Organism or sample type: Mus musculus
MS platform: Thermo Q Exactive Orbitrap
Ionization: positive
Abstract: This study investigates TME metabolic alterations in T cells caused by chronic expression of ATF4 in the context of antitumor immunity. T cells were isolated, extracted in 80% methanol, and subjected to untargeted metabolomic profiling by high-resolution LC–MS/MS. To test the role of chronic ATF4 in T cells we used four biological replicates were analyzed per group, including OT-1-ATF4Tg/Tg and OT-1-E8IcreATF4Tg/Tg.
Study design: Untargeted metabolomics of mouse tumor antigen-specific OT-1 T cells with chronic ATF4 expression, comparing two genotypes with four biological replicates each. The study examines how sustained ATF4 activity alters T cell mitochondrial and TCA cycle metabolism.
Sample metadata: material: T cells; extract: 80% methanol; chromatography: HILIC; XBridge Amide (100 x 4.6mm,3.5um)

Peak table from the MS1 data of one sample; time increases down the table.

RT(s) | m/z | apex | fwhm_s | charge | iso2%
714 | 105.0380 | 1.5e5 | 20 | - | -
714 | 202.9431 | 1.4e5 | 46 | - | -
714 | 378.9203 | 8.5e4 | 12 | - | -
714 | 780.9815 | 7.6e4 | 12 | - | -
716 | 776.9879 | 2.3e5 | 35 | - | -
716 | 174.0136 | 1.8e5 | 46 | - | -
716 | 120.9872 | 1.7e5 | 53 | - | -
716 | 710.9588 | 1.5e5 | 35 | - | -
716 | 532.9806 | 1.3e5 | 31 | - | -
716 | 104.9842 | 1.1e5 | 33 | - | -
716 | 177.0497 | 1.1e5 | 33 | - | -
716 | 215.0400 | 9.4e4 | 20 | - | -
716 | 169.0969 | 7.3e4 | 26 | - | -
718 | 134.0187 | 2.4e5 | 54 | - | -
718 | 450.9764 | 2.2e5 | 41 | - | -
718 | 800.9488 | 1.4e5 | 28 | - | -
718 | 624.9277 | 8.8e4 | 15 | - | -
718 | 596.9274 | 6.4e4 | 16 | - | -
719 | 176.0291 | 4.1e5 | 58 | - | -
719 | 203.9774 | 1.6e5 | 23 | - | -
719 | 105.0004 | 1.3e5 | 13 | - | -
719 | 185.1150 | 7.0e4 | 15 | - | -
721 | 534.9748 | 4.0e5 | 33 | - | -
721 | 82.9448 | 2.4e5 | 64 | - | -
721 | 186.9644 | 1.9e5 | 26 | - | -
721 | 550.9495 | 1.6e5 | 16 | - | -
721 | 187.0143 | 1.6e5 | 28 | - | -
721 | 130.9576 | 1.3e5 | 26 | - | -
721 | 562.9281 | 1.3e5 | 63 | - | -
721 | 132.9871 | 1.3e5 | 20 | - | -
721 | 792.9607 | 1.3e5 | 21 | - | -
721 | 492.9422 | 1.1e5 | 26 | - | -
721 | 535.4757 | 8.3e4 | 18 | - | -
721 | 138.0128 | 8.1e4 | 26 | - | -
721 | 382.0151 | 7.9e4 | 7 | - | -
723 | 186.9814 | 3.2e5 | 40 | - | -
723 | 164.9478 | 2.7e5 | 58 | - | -
723 | 322.9697 | 2.3e5 | 18 | - | -
723 | 328.9535 | 2.3e5 | 51 | - | -
723 | 268.9745 | 2.0e5 | 13 | - | -
723 | 268.9151 | 2.0e5 | 51 | - | -
723 | 868.9548 | 1.6e5 | 36 | - | -
723 | 147.0158 | 1.5e5 | 49 | - | -
723 | 128.9484 | 1.3e5 | 33 | - | -
723 | 64.0206 | 1.3e5 | 28 | - | -
723 | 878.9597 | 9.3e4 | 13 | - | -
723 | 245.9574 | 8.5e4 | 26 | - | -
723 | 160.0344 | 8.4e4 | 26 | - | -
723 | 471.9998 | 7.6e4 | 18 | - | -
724 | 146.0126 | 2.8e5 | 21 | - | -
724 | 352.9803 | 2.0e5 | 43 | - | -
724 | 256.0169 | 1.2e5 | 30 | - | -
724 | 520.9449 | 1.1e5 | 25 | - | -
724 | 162.0136 | 1.1e5 | 26 | - | -
724 | 298.0248 | 9.6e4 | 39 | - | -
724 | 124.0587 | 8.5e4 | 10 | - | -
726 | 144.9847 | 4.3e5 | 43 | - | -
726 | 587.9560 | 1.9e5 | 30 | - | -
726 | 64.0217 | 1.4e5 | 11 | - | -
726 | 569.9676 | 1.2e5 | 12 | - | -
726 | 493.9817 | 1.0e5 | 10 | - | -
726 | 257.0369 | 7.8e4 | 23 | - | -
726 | 156.9846 | 7.5e4 | 15 | - | -
726 | 117.1022 | 5.6e4 | 11 | - | -
728 | 457.9689 | 3.1e5 | 41 | 1 | -
728 | 186.9778 | 2.8e5 | 43 | - | -
728 | 104.9859 | 2.5e5 | 36 | - | -
728 | 632.9507 | 2.4e5 | 20 | - | -
728 | 268.9701 | 2.1e5 | 30 | - | -
728 | 105.0457 | 1.8e5 | 20 | - | -
728 | 528.4788 | 1.6e5 | 28 | - | -
728 | 210.0501 | 1.4e5 | 56 | - | -
728 | 284.0091 | 1.3e5 | 30 | - | -
728 | 578.9592 | 1.1e5 | 18 | - | -
728 | 498.9557 | 8.4e4 | 11 | - | -
728 | 132.0031 | 6.8e4 | 30 | - | -
729 | 575.9755 | 4.6e5 | 33 | - | -
729 | 704.9516 | 4.0e5 | 46 | - | -
729 | 786.9529 | 3.1e5 | 35 | - | -
729 | 90.9766 | 2.7e5 | 51 | - | -
729 | 539.4697 | 2.5e5 | 41 | - | -
729 | 808.9358 | 2.2e5 | 49 | - | -
729 | 188.9746 | 1.9e5 | 53 | - | -
729 | 269.0494 | 1.8e5 | 49 | - | -
729 | 136.0062 | 1.7e5 | 58 | - | -
729 | 691.9944 | 1.7e5 | 33 | - | -
729 | 228.9920 | 1.3e5 | 30 | - | -
729 | 450.0177 | 1.3e5 | 12 | - | -
729 | 216.0217 | 1.1e5 | 26 | - | -
729 | 574.9628 | 9.9e4 | 25 | - | -
729 | 514.9231 | 7.4e4 | 20 | - | -
729 | 117.0738 | 7.2e4 | 10 | - | -
731 | 187.0230 | 2.4e5 | 35 | - | -
731 | 146.0246 | 2.3e5 | 8 | - | -
731 | 433.0286 | 2.3e5 | 23 | - | -
731 | 120.0031 | 2.0e5 | 31 | - | -
731 | 435.9864 | 1.9e5 | 49 | - | -
731 | 496.9574 | 1.7e5 | 38 | - | -
731 | 796.9557 | 1.5e5 | 28 | - | -
731 | 187.0173 | 1.5e5 | 21 | - | -
